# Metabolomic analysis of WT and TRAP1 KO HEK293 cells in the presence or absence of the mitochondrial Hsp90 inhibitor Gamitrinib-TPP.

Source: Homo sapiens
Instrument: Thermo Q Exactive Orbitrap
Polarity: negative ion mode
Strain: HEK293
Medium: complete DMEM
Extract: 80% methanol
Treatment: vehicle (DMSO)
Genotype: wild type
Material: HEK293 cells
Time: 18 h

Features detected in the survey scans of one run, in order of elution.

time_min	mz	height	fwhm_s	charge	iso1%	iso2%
10.63	206.103	2.1e5	13	-	-	-
10.63	248.979	1.8e5	5	-	-	-
10.63	275.935	1.6e5	14	-	-	-
10.63	329.483	1.5e5	5	-	-	-
10.63	433.896	1.3e5	13	-	-	-
10.63	346.891	1.3e5	7	-	-	-
10.63	354.067	1.1e5	7	-	-	-
10.63	175.965	9.8e4	7	-	-	-
10.63	328.062	9.6e4	12	-	-	-
10.63	106.923	8.9e4	11	-	-	-
10.63	84.045	8.0e4	14	-	-	-
10.63	263.097	7.2e4	11	-	-	-
10.65	72.943	4.4e5	16	-	-	-
10.65	125.004	3.7e5	8	-	-	-
10.65	197.973	3.0e5	13	-	-	-
10.65	144.971	2.2e5	14	-	-	-
10.65	249.109	1.9e5	12	-	-	-
10.65	315.905	1.6e5	20	-	-	-
10.65	145.043	1.6e5	16	-	-	-
10.65	125.946	1.5e5	8	-	-	-
10.65	70.028	1.3e5	12	-	-	-
10.65	145.036	1.2e5	14	-	-	-
10.65	306.100	1.1e5	7	-	-	-
10.65	303.980	1.0e5	7	-	-	-
10.65	503.112	9.0e4	11	-	-	-
10.65	690.020	4.8e4	14	-	-	-
10.65	380.094	4.2e4	7	-	-	-
10.65	348.888	3.9e4	7	-	-	-
10.67	218.941	3.6e5	22	-	-	-
10.67	238.985	2.6e5	20	-	-	-
10.67	197.940	1.9e5	20	-	-	-
10.67	356.916	1.7e5	19	-	-	-
10.67	145.033	9.9e4	6	-	-	-
10.67	144.992	9.9e4	11	-	-	-
10.67	255.938	9.3e4	16	-	-	-
10.67	126.039	4.8e4	13	-	-	-
10.67	82.030	4.2e4	8	-	-	-
10.67	107.025	4.1e4	9	-	-	-
10.69	418.001	3.3e5	19	-	-	-
10.69	280.120	3.2e5	16	-	-	-
